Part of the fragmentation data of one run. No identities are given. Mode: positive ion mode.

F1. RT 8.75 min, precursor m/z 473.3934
40-100%: 473.392
0-10%: 105.036,133.103,137.100,148.082,184.889,189.016,279.162,305.156,372.295,403.348,471.301,471.331,471.373

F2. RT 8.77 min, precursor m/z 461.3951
40-100%: 459.379,461.392
10-40%: 459.294
0-10%: 95.084,97.103,123.122,149.142,243.171,253.061,289.270,375.315,443.369,444.353,458.354

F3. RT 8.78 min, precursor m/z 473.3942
40-100%: 473.393
0-10%: 161.090,163.142,179.142,207.090,207.132,307.104,375.301,389.335,403.363,404.357,470.338,471.333,471.367

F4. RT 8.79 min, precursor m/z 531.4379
40-100%: 531.435
10-40%: 529.428,529.456
0-10%: 158.961,173.002,235.132,317.241,417.355,445.347,459.376,471.418,473.403,529.305,529.548

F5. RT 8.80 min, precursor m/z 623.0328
40-100%: 540.007,623.035
10-40%: 331.957,351.959,393.971,413.973,415.972,455.982,475.992,477.989,558.020,620.494,621.459
0-10%: 457.986

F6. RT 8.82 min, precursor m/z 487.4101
40-100%: 487.407
0-10%: 105.071,139.102,151.108,151.153,295.260,361.321,375.315,417.371,429.374,447.350,455.352,472.339,485.377

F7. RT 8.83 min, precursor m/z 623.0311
40-100%: 313.176,477.990,540.005,623.036
10-40%: 331.956,393.971,413.979,415.968,455.992,475.993,478.993,541.002,553.394,558.018

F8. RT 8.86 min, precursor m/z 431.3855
40-100%: 431.385
0-10%: 109.106,121.089,159.085,175.106,377.283,429.348,429.413

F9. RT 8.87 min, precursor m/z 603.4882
40-100%: 601.485
10-40%: 600.497
0-10%: 321.220,347.296,377.251,431.364,515.435,516.430,517.419,529.415,531.398,531.432,543.428,543.467

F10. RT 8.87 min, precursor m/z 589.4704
40-100%: 587.467,589.466
10-40%: 503.405,529.428,586.489
0-10%: 135.111,431.344,459.378,473.387,487.423,515.439,517.382,527.455,587.334

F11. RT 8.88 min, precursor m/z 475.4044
40-100%: 473.395
10-40%: 473.351
0-10%: 111.114,163.152,164.071,181.086,207.095,284.826,433.376,472.318,472.454,472.481,473.263,473.309

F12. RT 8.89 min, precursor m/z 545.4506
40-100%: 545.446
10-40%: 543.451
0-10%: 122.097,135.093,181.080,249.148,319.218,363.270,417.356,473.394,485.391,485.432,487.388,487.420

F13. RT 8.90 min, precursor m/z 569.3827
40-100%: 569.390
10-40%: 111.121,133.103,401.200,499.409,567.401
0-10%: 103.035,184.065,228.183,343.264,401.165,478.340,503.411,566.444

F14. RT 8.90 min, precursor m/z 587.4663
40-100%: 585.482,587.465
0-10%: 124.092,249.161,279.127,473.360,485.399,487.400,501.431,513.408,515.432,517.411,529.447,571.459

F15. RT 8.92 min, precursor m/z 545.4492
40-100%: 545.453
10-40%: 543.468
0-10%: 221.147,221.186,235.159,417.334,473.387,474.405,475.354,485.431,487.402,530.445,542.427,543.344

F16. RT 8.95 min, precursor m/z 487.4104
40-100%: 487.410
0-10%: 95.083,107.079,123.078,128.063,179.055,329.238,333.263,389.328,417.365,430.370,443.362,485.370

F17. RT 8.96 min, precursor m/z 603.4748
40-100%: 601.479
10-40%: 503.385,515.433,600.491
0-10%: 321.213,431.355,459.343,501.429,516.426,517.432,529.439,541.465,543.471,601.377

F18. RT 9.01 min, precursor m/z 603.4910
40-100%: 601.479,603.483
10-40%: 515.440,600.482
0-10%: 223.095,335.236,377.283,417.375,473.394,503.420,529.463,543.447,545.456,601.366

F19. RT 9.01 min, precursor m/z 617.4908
40-100%: 615.494
10-40%: 540.006,614.489
0-10%: 207.137,237.145,375.253,391.271,475.376,503.412,529.454,531.408,531.433,539.965,557.479

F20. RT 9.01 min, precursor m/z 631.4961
40-100%: 629.513,631.497
10-40%: 375.250,628.476,628.513,629.395
0-10%: 151.074,179.108,207.099,291.209,375.284,473.385,545.438,559.470

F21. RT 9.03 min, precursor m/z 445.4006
40-100%: 445.399
10-40%: 149.025,443.366
0-10%: 98.104,101.059,113.100,151.081,151.148,165.065,167.062,187.155,189.167,225.051,252.164

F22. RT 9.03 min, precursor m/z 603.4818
40-100%: 601.477,603.484
10-40%: 600.505
0-10%: 293.209,403.315,447.343,459.364,487.406,504.375,517.400,529.458,531.424,533.415,601.329

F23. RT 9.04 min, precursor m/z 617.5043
40-100%: 615.499
10-40%: 531.443,540.013,614.518,615.417
0-10%: 477.988,529.460,539.976,553.398,557.483,558.012,559.460,571.469,615.323

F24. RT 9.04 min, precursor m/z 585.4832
40-100%: 585.483
10-40%: 583.454
0-10%: 135.116,184.891,262.184,275.174,305.201,375.294,389.309,417.315,445.406,527.441,529.427,569.454

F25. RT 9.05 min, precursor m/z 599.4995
40-100%: 599.498
10-40%: 501.425,529.462,597.484
0-10%: 135.118,158.972,207.090,247.165,389.327,403.312,429.358,460.386,541.452,555.518

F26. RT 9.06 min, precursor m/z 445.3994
40-100%: 445.403
0-10%: 123.124,127.115,149.025,218.139,443.338,443.382

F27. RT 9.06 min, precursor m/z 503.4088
40-100%: 501.426,503.408
0-10%: 233.161,348.300,403.328,403.354,417.361,431.392,433.355,439.169,500.374,500.436,501.252,501.326

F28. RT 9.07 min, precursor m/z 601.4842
40-100%: 599.495,601.485
10-40%: 599.443
0-10%: 221.109,263.161,349.240,433.309,487.408,515.436,529.460,531.428,533.418,543.468,599.377

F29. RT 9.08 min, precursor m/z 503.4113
40-100%: 501.425,503.409
10-40%: 432.391
0-10%: 133.066,184.878,195.058,224.030,263.203,277.177,319.238,403.323,417.373,431.375,501.305

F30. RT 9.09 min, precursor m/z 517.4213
40-100%: 515.445,517.422
0-10%: 109.102,193.049,193.082,305.139,383.792,403.352,431.316,431.376,445.369,459.393,459.434,514.418

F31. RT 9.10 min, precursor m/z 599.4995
40-100%: 599.501
10-40%: 597.454
0-10%: 149.135,158.962,223.103,473.355,515.396,529.432,530.462,537.418,541.444,543.439,585.474,596.456

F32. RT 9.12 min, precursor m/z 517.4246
40-100%: 515.444,517.420
0-10%: 249.135,277.207,401.355,417.341,417.375,431.351,445.375,457.411,459.392,514.377,514.414,515.342

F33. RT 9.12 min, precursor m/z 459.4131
40-100%: 459.416
0-10%: 158.961,225.048,457.337,457.375,457.405

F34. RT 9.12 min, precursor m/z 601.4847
40-100%: 599.500,601.491
0-10%: 207.102,263.157,291.195,376.247,417.293,459.368,487.426,513.414,531.436,541.466,557.479,572.480

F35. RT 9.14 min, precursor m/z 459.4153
40-100%: 459.410
0-10%: 195.187,418.367,457.296,457.362

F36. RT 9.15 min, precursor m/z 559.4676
40-100%: 557.475,559.462
0-10%: 163.074,195.100,235.168,459.383,473.402,487.410,489.382,491.393,499.397,500.458,501.432,556.422

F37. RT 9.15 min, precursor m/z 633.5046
40-100%: 631.494,633.499
10-40%: 543.471,545.454,630.505
0-10%: 221.156,277.207,349.232,417.315,473.396,489.388,545.393,547.450,571.480

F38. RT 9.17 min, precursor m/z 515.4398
40-100%: 515.438
0-10%: 121.103,181.082,199.061,283.261,361.306,387.322,417.308,417.370,445.400,446.392,512.399,513.310,513.427

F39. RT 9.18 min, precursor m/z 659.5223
40-100%: 657.528,659.532
0-10%: 279.155,473.378,503.407,571.458,573.494,587.498,599.489,599.518,601.489,656.503,656.579,657.376

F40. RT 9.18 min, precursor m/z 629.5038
40-100%: 629.510
10-40%: 627.526
0-10%: 293.203,333.263,487.415,529.450,543.403,543.475,544.480,545.445,559.465,571.464,626.524,627.419

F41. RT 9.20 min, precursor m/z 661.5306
40-100%: 659.516,661.527
10-40%: 658.535
0-10%: 251.170,501.416,525.420,571.473,571.509,573.486,574.500,587.459,587.507,615.489,659.339

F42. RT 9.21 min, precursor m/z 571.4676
40-100%: 571.475
10-40%: 569.476
0-10%: 123.117,473.333,485.440,501.394,503.445,511.411,513.411,529.465,568.420,568.460,569.362,569.424

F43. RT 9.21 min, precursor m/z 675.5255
40-100%: 672.545,673.530,675.517
10-40%: 196.069,251.163,263.159,279.149,487.393,505.419,613.537,672.480,673.367
0-10%: 505.371,519.419

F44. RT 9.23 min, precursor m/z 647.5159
40-100%: 645.515,647.524
10-40%: 207.095,511.334,545.435,559.481,573.505,644.462,644.532
0-10%: 417.341,547.429,557.450,571.496,585.446

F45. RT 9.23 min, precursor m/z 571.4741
40-100%: 571.481
10-40%: 569.478
0-10%: 163.081,193.084,247.201,311.296,319.188,501.447,511.424,527.463,568.443,568.497,568.585,569.369

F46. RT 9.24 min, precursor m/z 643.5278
40-100%: 643.523
10-40%: 641.511,641.544
0-10%: 319.180,503.412,558.454,571.503,572.491,575.429,577.451,583.473,584.490,585.489,610.449

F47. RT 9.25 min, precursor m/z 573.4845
40-100%: 571.467,571.498,573.481
0-10%: 291.226,487.400,501.438,504.428,513.385,513.425,515.398,515.448,570.436,570.481,571.369

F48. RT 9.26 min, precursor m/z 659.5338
40-100%: 657.535,659.526
10-40%: 181.088,525.418,541.419,573.496,599.504,656.501,656.549,656.582,657.383
0-10%: 263.171,527.385,613.551

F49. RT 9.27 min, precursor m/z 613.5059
40-100%: 613.514
0-10%: 105.073,279.183,347.130,359.218,473.414,475.378,487.421,543.491,545.475,569.471,610.506,611.441,611.491

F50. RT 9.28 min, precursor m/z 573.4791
40-100%: 571.488,573.486
0-10%: 235.169,348.265,473.380,487.397,501.426,503.413,509.379,515.417,529.391,570.462,570.518,571.369

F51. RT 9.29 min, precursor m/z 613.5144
40-100%: 613.516
10-40%: 359.255,611.451,611.503
0-10%: 313.183,501.429,515.414,529.460,543.448,543.494,544.475,555.474,557.489,610.471

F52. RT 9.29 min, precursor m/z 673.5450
40-100%: 671.554,673.537
10-40%: 501.423,503.397,535.438,536.434,545.447,587.507,601.494,670.534,671.440
0-10%: 305.215,573.489,671.395

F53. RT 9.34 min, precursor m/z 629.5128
40-100%: 627.522,629.505
10-40%: 560.498,561.453,561.504,562.455,626.521
0-10%: 193.090,289.206,375.252,543.470,559.472,583.518,627.390

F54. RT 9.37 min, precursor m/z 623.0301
40-100%: 540.002,623.029
10-40%: 352.944,393.966,413.979,455.985,475.995,477.993,558.015,621.504
0-10%: 274.937,351.963,353.949,541.033

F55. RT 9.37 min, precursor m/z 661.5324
40-100%: 658.547,659.519
10-40%: 223.099,475.364,503.420,525.430,527.396,571.488,641.540,657.531
0-10%: 391.291,460.421,489.391,531.442

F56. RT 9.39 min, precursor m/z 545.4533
40-100%: 543.477,545.451
10-40%: 305.139,459.417,543.356
0-10%: 167.066,193.013,403.321,446.399,457.395,473.333,475.422,485.451,486.437

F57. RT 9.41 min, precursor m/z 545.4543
40-100%: 543.469,545.454
10-40%: 193.011,459.417
0-10%: 216.919,406.335,445.380,458.216,473.412,474.449,540.327,542.428,542.526,543.315

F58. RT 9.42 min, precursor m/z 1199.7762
40-100%: 1199.784
0-10%: 299.053,359.035,897.648

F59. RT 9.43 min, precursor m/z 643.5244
40-100%: 641.535,643.528
10-40%: 573.471,641.426
0-10%: 135.120,207.133,261.175,473.445,543.469,557.493,559.469,571.472,571.510,640.517

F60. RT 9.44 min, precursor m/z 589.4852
40-100%: 587.500,589.486
10-40%: 553.458,586.519,586.539,587.413
0-10%: 277.164,333.276,446.378,459.378,515.433,531.400,555.412,587.360

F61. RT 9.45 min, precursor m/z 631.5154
40-100%: 629.514
10-40%: 417.373,543.471,561.425,561.460,628.399,628.534,629.401
0-10%: 207.135,497.401,557.501,559.445,569.485,628.462

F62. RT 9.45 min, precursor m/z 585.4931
40-100%: 583.439,583.485
10-40%: 95.081,132.104,151.066,209.127,515.443,517.465,527.452,569.420,571.485,582.453
0-10%: 185.094,534.470

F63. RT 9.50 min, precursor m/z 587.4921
40-100%: 585.510,587.499
10-40%: 585.419
0-10%: 107.091,109.102,165.083,193.080,375.272,457.397,475.404,517.380,527.450,584.444,584.505

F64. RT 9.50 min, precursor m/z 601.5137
40-100%: 599.514,601.518
10-40%: 529.462
0-10%: 207.137,223.121,431.389,485.333,515.457,531.439,541.464,543.463,557.495,598.528,598.560

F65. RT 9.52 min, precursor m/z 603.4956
40-100%: 601.505,603.489
10-40%: 600.544,601.419
0-10%: 207.114,211.095,293.188,535.430,543.458,561.418,569.435,569.489,586.521,600.484

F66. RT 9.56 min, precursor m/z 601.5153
40-100%: 599.508,601.513
10-40%: 598.461
0-10%: 151.071,193.092,210.091,270.986,292.200,293.177,489.404,517.442,529.494,543.472,545.444

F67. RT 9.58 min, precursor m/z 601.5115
40-100%: 599.496,601.504
10-40%: 599.408
0-10%: 121.103,158.960,207.145,305.279,417.299,487.400,515.467,543.441,543.488,585.501,599.353

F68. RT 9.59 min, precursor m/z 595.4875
40-100%: 595.490
10-40%: 593.485
0-10%: 132.107,226.934,307.300,312.330,525.431,526.409,527.446,529.468,539.416,557.487,592.388,593.405

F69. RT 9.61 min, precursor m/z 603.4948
40-100%: 601.468,601.518,603.503
10-40%: 327.232,539.444,543.470,600.497,600.542
0-10%: 265.138,473.416,501.434,560.510,563.389,601.358

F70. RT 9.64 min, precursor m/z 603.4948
40-100%: 601.513,603.497
10-40%: 600.545
0-10%: 148.127,173.134,193.086,390.324,531.452,535.468,539.418,541.486,543.472,567.492,600.497

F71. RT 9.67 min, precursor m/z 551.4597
40-100%: 551.461
0-10%: 135.125,149.135,155.111,176.044,176.073,289.221,382.278,549.489

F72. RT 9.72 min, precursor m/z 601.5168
40-100%: 599.534,601.517
0-10%: 235.169,305.199,434.367,475.412,502.453,529.362,535.392,541.472,556.504,557.512,599.385,599.428

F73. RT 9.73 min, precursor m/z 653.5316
40-100%: 589.482,653.534
10-40%: 589.412,651.497,651.554
0-10%: 149.131,323.293,475.450,517.461,583.478,585.478,590.519,597.521,627.509

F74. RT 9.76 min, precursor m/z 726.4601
40-100%: 685.433,686.436
10-40%: 687.441

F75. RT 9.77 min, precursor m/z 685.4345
40-100%: 685.434

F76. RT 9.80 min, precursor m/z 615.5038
40-100%: 613.517
10-40%: 124.116,162.049,356.058,460.411,473.377,555.384,555.423,555.539,557.488,558.496,612.504,612.573,613.431

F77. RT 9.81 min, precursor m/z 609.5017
40-100%: 609.504
10-40%: 299.060,539.438
0-10%: 135.113,164.922,336.336,349.272,355.069,415.031,475.479,569.525,606.479,607.521

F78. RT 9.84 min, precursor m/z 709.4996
40-100%: 641.518
10-40%: 495.265,496.273,551.321,607.364,639.533,641.441,642.514,643.525
0-10%: 325.197,608.395,639.490,663.458,707.559

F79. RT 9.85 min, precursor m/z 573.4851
40-100%: 571.506
0-10%: 135.010,181.078,278.238,366.971,375.324,388.362,459.397,515.434,570.432,571.412,571.612

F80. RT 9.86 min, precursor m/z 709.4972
40-100%: 641.512,642.511
10-40%: 495.261,496.264,551.333,607.389,639.497
0-10%: 552.342,575.498,639.459,645.562,669.609,674.474,707.582

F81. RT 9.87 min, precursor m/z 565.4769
40-100%: 565.480
10-40%: 264.264
0-10%: 158.967,265.282,282.284,291.266,377.266,563.395,563.483

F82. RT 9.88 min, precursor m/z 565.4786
40-100%: 565.482
10-40%: 264.265
0-10%: 158.965,189.008,212.195,226.951,252.274,264.194,264.234,282.282,387.003,562.493,563.487

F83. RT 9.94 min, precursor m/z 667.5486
40-100%: 667.546
0-10%: 158.964,233.075,431.349,496.211,496.273,529.478,530.430,531.483,552.355,553.427,597.488,603.480,665.560

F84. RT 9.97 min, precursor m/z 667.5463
40-100%: 667.544
10-40%: 665.533
0-10%: 123.086,158.960,226.947,227.126,233.074,496.232,529.481,539.425,541.424,597.481,599.524,602.389

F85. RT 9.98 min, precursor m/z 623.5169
40-100%: 540.003,623.518
10-40%: 475.981,477.999,554.458,557.992,558.021,621.933
0-10%: 393.968,455.976,541.024,557.497,620.519,621.507

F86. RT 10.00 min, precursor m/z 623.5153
40-100%: 623.518
10-40%: 540.001
0-10%: 289.941,331.945,393.976,413.978,415.982,455.990,477.994,553.441,554.461,555.437,621.498,621.908

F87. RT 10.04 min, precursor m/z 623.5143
40-100%: 623.518
10-40%: 477.987,540.002
0-10%: 267.946,351.970,393.964,476.002,485.309,541.017,553.448,555.461,558.024,567.482,621.893

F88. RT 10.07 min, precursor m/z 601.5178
40-100%: 599.510,601.516
10-40%: 598.492
0-10%: 151.079,158.966,202.169,204.064,216.104,226.946,307.222,515.476,541.490,567.473,599.420

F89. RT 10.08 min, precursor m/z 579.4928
40-100%: 579.492
0-10%: 123.115,164.154,179.115,576.477,576.532,577.339,577.483

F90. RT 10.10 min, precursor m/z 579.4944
40-100%: 579.494
0-10%: 193.188,363.295,577.422

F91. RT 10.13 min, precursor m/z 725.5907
40-100%: 685.436,725.596
10-40%: 591.455,591.499,686.396,686.444
0-10%: 589.503,592.502,655.532,685.297,685.338,686.317,687.419,723.576

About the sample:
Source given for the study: animalia
Acquired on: maXis
Preparation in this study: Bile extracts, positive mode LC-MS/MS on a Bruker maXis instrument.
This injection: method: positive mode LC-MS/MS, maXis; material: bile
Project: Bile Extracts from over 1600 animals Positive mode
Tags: Bile Acids, Animals, Bile Salts
Repository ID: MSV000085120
